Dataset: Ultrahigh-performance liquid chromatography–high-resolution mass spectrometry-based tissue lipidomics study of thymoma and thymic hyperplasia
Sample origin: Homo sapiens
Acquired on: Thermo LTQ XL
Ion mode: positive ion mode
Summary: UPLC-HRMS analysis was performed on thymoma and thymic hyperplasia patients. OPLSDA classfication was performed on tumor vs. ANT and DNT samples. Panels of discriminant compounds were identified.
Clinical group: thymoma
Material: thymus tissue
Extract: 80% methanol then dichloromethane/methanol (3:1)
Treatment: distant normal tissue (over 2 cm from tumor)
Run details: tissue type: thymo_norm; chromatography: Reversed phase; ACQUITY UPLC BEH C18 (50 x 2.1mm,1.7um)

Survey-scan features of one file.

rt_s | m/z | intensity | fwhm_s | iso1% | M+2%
891 | 948.784 | 1.4e5 | 14 | - | -
892 | 904.759 | 2.4e5 | 12 | 47 | -
892 | 876.728 | 1.4e5 | 9 | 49 | 6
893 | 121.122 | 3.4e5 | 17 | - | -
895 | 902.745 | 4.4e5 | 11 | 58 | -
898 | 956.792 | 9.4e5 | 10 | 62 | 26
898 | 606.617 | 1.5e5 | 6 | 34 | 5
898 | 118.086 | 1.5e5 | 27 | - | -
899 | 928.762 | 1.1e6 | 10 | 64 | -
902 | 772.273 | 1.3e5 | 13 | 59 | 33
902 | 841.714 | 1.0e5 | 7 | 42 | 11
903 | 648.628 | 3.1e5 | 10 | 36 | 6
905 | 815.701 | 6.5e6 | 8 | 53 | 15
906 | 622.613 | 4.2e5 | 7 | 36 | 4
908 | 102.127 | 4.1e5 | 18 | - | -
908 | 912.764 | 7.7e4 | 15 | - | -
911 | 121.122 | 3.8e5 | 15 | - | -
911 | 922.770 | 1.7e5 | 10 | 53 | 14
911 | 950.800 | 1.4e5 | 9 | 46 | 13
912 | 948.785 | 1.9e5 | 11 | 48 | -
912 | 976.815 | 1.1e5 | 9 | 51 | 17
912 | 910.748 | 9.6e4 | 12 | 53 | -
912 | 938.779 | 8.5e4 | 12 | 54 | -
915 | 878.744 | 2.0e5 | 9 | 45 | 15
915 | 132.101 | 1.7e5 | 21 | - | -
915 | 907.778 | 1.2e5 | 11 | 20 | 3
916 | 103.421 | 1.1e5 | 4 | - | -
918 | 121.122 | 4.0e5 | 5 | - | -
918 | 817.714 | 8.9e4 | 7 | 42 | 9
918 | 909.714 | 8.5e4 | 13 | 58 | -
919 | 904.762 | 2.1e6 | 11 | 61 | 26
919 | 932.790 | 1.9e6 | 12 | 47 | 13
919 | 100.531 | 1.2e5 | 11 | - | -
919 | 103.645 | 1.1e5 | 11 | - | -
919 | 100.642 | 7.3e4 | 11 | - | -
920 | 930.777 | 2.8e6 | 11 | 61 | -
920 | 958.807 | 1.7e6 | 11 | 65 | 22
920 | 935.729 | 1.3e5 | 10 | 49 | 13
920 | 106.536 | 1.0e5 | 11 | - | -
920 | 103.533 | 9.9e4 | 10 | - | -
922 | 121.122 | 4.5e5 | 7 | - | -
922 | 829.714 | 8.9e4 | 8 | 43 | 10
922 | 636.627 | 7.8e4 | 7 | 30 | 8
925 | 888.764 | 1.7e5 | 13 | 43 | 11
925 | 642.602 | 1.7e5 | 8 | 30 | 6
927 | 914.780 | 4.7e5 | 13 | 54 | -
927 | 102.127 | 4.3e5 | 8 | - | -
927 | 942.809 | 1.2e5 | 11 | 50 | 18
931 | 846.292 | 2.9e5 | 8 | 76 | 46
931 | 886.750 | 2.5e5 | 13 | 47 | -
932 | 102.127 | 4.5e5 | 4 | - | -
932 | 912.765 | 3.7e5 | 12 | 54 | -
932 | 940.796 | 3.5e5 | 11 | 53 | -
934 | 102.127 | 4.5e5 | 5 | - | -
936 | 121.122 | 4.5e5 | 6 | - | -
937 | 650.644 | 2.8e5 | 6 | 33 | 5
938 | 699.594 | 1.3e5 | 10 | 40 | 7
939 | 906.777 | 1.7e6 | 9 | 62 | 20
939 | 934.805 | 1.5e6 | 11 | 50 | 11
939 | 880.759 | 1.2e5 | 10 | 49 | 11
939 | 100.754 | 1.0e5 | 9 | - | -
939 | 103.869 | 8.3e4 | 9 | - | -
939 | 911.729 | 8.2e4 | 10 | 55 | 14
940 | 932.792 | 1.8e6 | 11 | 63 | -
940 | 960.823 | 1.2e6 | 11 | 61 | 17
940 | 132.101 | 1.8e5 | 21 | - | -
940 | 118.086 | 1.7e5 | 21 | - | -
940 | 103.645 | 1.1e5 | 10 | - | -
940 | 106.760 | 7.0e4 | 10 | - | -
940 | 937.744 | 7.3e4 | 11 | 60 | 18
941 | 121.122 | 4.7e5 | 8 | - | -
944 | 890.780 | 1.6e5 | 12 | 46 | 12
945 | 916.796 | 4.5e5 | 14 | 54 | -
945 | 944.824 | 8.4e4 | 14 | 56 | 16
946 | 888.765 | 2.7e5 | 13 | 51 | -
947 | 118.086 | 1.7e5 | 5 | - | -
948 | 102.127 | 5.0e5 | 19 | - | -
951 | 121.122 | 4.9e5 | 8 | - | -
951 | 942.811 | 2.8e5 | 12 | 54 | -
951 | 914.781 | 2.8e5 | 12 | 51 | -
951 | 920.311 | 2.5e5 | 6 | 78 | 59
955 | 102.127 | 4.9e5 | 7 | - | -
955 | 132.101 | 1.6e5 | 6 | - | -
956 | 121.122 | 4.6e5 | 5 | - | -
956 | 908.791 | 1.6e5 | 10 | 46 | 11
956 | 103.111 | 1.0e5 | 87 | - | -
956 | 738.659 | 7.7e4 | 9 | 36 | 3
957 | 102.127 | 4.9e5 | 5 | - | -
957 | 936.820 | 1.5e5 | 11 | 43 | 10
958 | 764.676 | 1.8e5 | 9 | 44 | 3
958 | 132.101 | 1.7e5 | 11 | - | -
958 | 792.706 | 1.0e5 | 9 | - | -
959 | 102.127 | 5.1e5 | 3 | - | -
959 | 934.807 | 3.5e5 | 10 | - | -
959 | 962.838 | 2.7e5 | 9 | 55 | 12
960 | 102.127 | 4.8e5 | 4 | - | -
960 | 118.086 | 1.6e5 | 19 | - | -
960 | 790.691 | 1.3e5 | 12 | 40 | -
961 | 816.707 | 3.1e5 | 6 | 47 | 23
961 | 844.738 | 1.7e5 | 6 | 47 | 10
962 | 102.127 | 5.2e5 | 12 | 6 | -
964 | 102.127 | 5.1e5 | 5 | 6 | -
964 | 121.122 | 4.7e5 | 6 | - | -
964 | 918.811 | 1.4e5 | 15 | 47 | 24
965 | 842.722 | 1.5e5 | 7 | 43 | -
967 | 868.739 | 2.5e5 | 8 | 44 | 25
968 | 121.122 | 4.8e5 | 7 | - | -
969 | 894.755 | 9.4e5 | 6 | 61 | 21
969 | 922.786 | 4.8e5 | 6 | 60 | 12
969 | 994.328 | 9.8e4 | 8 | 89 | 75
970 | 118.086 | 1.6e5 | 8 | - | -
971 | 102.127 | 5.4e5 | 10 | - | -
973 | 121.122 | 4.7e5 | 9 | - | -
973 | 778.691 | 9.8e4 | 14 | 44 | 4
974 | 132.101 | 1.8e5 | 14 | - | -
975 | 102.127 | 5.6e5 | 7 | - | -
978 | 102.127 | 5.1e5 | 6 | - | -
978 | 920.769 | 1.8e5 | 6 | 48 | -
978 | 740.675 | 9.0e4 | 8 | 40 | 8
979 | 766.692 | 3.2e5 | 9 | 41 | 14
980 | 818.724 | 1.0e6 | 9 | 54 | -
980 | 792.708 | 7.2e5 | 10 | 50 | 26
980 | 121.122 | 5.3e5 | 7 | - | -
981 | 102.127 | 4.5e5 | 4 | - | -
983 | 844.740 | 2.2e6 | 8 | 58 | -
983 | 872.766 | 1.1e6 | 10 | 36 | 6
984 | 132.101 | 1.6e5 | 11 | - | -
985 | 896.772 | 7.6e6 | 7 | 63 | 33
985 | 924.801 | 2.1e6 | 8 | 67 | 18
985 | 102.757 | 1.2e5 | 8 | - | -
985 | 901.723 | 1.2e5 | 8 | 52 | 14
985 | 102.869 | 7.7e4 | 7 | - | -
986 | 870.756 | 3.5e6 | 9 | 60 | -
986 | 121.122 | 5.9e5 | 10 | - | -
986 | 103.111 | 1.2e5 | 8 | - | -
988 | 920.769 | 2.2e5 | 6 | 50 | -
993 | 121.122 | 5.3e5 | 4 | - | -
993 | 102.127 | 5.3e5 | 6 | - | -
993 | 780.707 | 3.0e5 | 12 | 46 | -
993 | 858.754 | 2.6e5 | 7 | 49 | 21
993 | 884.769 | 1.1e5 | 6 | 56 | -
993 | 886.784 | 8.6e4 | 6 | 48 | 11
994 | 948.799 | 7.7e4 | 11 | 66 | -
995 | 806.723 | 4.0e5 | 10 | 44 | -
995 | 832.738 | 1.6e5 | 10 | 42 | -
995 | 834.753 | 1.6e5 | 9 | 40 | 9
996 | 922.786 | 6.3e5 | 6 | 62 | -
996 | 950.815 | 1.9e5 | 5 | 51 | 13
997 | 132.101 | 1.8e5 | 21 | - | -
999 | 768.707 | 1.8e5 | 9 | 35 | 10
999 | 876.786 | 9.2e4 | 8 | - | -
1000 | 794.723 | 7.7e5 | 11 | 52 | 8
1001 | 846.756 | 6.2e6 | 7 | 57 | 22
1001 | 820.740 | 2.8e6 | 8 | 54 | 12
1001 | 100.090 | 3.4e5 | 4 | - | -
1003 | 898.786 | 1.9e7 | 6 | 64 | 38
1003 | 872.772 | 2.9e7 | 7 | 61 | 21
1003 | 926.816 | 2.0e6 | 10 | 56 | 12
1003 | 100.202 | 1.3e5 | 8 | - | -
1003 | 102.981 | 1.0e5 | 10 | - | -
1003 | 903.737 | 8.8e4 | 10 | 64 | 21
1004 | 121.122 | 7.3e5 | 14 | - | -
1004 | 877.722 | 1.5e5 | 9 | 55 | 15
1006 | 118.086 | 1.7e5 | 37 | - | -
1006 | 103.111 | 1.4e5 | 19 | - | -
1010 | 782.722 | 2.1e5 | 9 | 39 | 8
1010 | 950.814 | 1.4e5 | 7 | 55 | -
1011 | 860.771 | 6.6e5 | 7 | 58 | -
1011 | 103.111 | 1.3e5 | 6 | 4 | -
1011 | 952.830 | 1.3e5 | 8 | 55 | -
1012 | 924.800 | 6.5e5 | 12 | 58 | -
1012 | 808.739 | 6.4e5 | 10 | 49 | 9
1012 | 102.127 | 5.3e5 | 6 | 6 | -
1012 | 886.786 | 4.4e5 | 7 | 56 | -
1012 | 914.815 | 8.8e4 | 7 | 58 | -
1013 | 834.755 | 6.2e5 | 9 | 54 | -
1013 | 102.127 | 5.2e5 | 4 | - | -
1015 | 121.122 | 5.8e5 | 6 | - | -
1015 | 102.127 | 5.0e5 | 4 | - | -
1017 | 174.160 | 1.4e5 | 205 | - | -
1018 | 822.755 | 2.1e6 | 8 | 51 | -
1018 | 928.831 | 1.5e6 | 11 | 57 | 13
1019 | 900.802 | 1.9e7 | 7 | 65 | 36
1019 | 100.090 | 1.1e6 | 7 | 10 | -
1019 | 100.202 | 7.1e5 | 4 | - | -
1019 | 878.793 | 8.3e4 | 6 | - | -
1020 | 874.788 | 3.5e7 | 7 | 61 | 21
1020 | 848.772 | 7.5e6 | 7 | 59 | 17
1020 | 926.815 | 6.6e5 | 10 | 54 | 1
1020 | 100.314 | 3.7e5 | 8 | - | -
1020 | 796.738 | 3.1e5 | 13 | 48 | 10
1020 | 905.752 | 7.1e4 | 12 | 66 | 21
1021 | 121.122 | 8.0e5 | 10 | - | -
1021 | 100.202 | 6.7e5 | 4 | - | -
1022 | 879.738 | 1.6e5 | 10 | 66 | 21
1022 | 103.205 | 8.0e4 | 11 | - | -
1024 | 103.111 | 1.5e5 | 14 | - | -
1025 | 121.122 | 7.7e5 | 5 | - | -
1026 | 132.101 | 1.8e5 | 33 | - | -
1026 | 952.829 | 8.2e4 | 8 | 55 | -
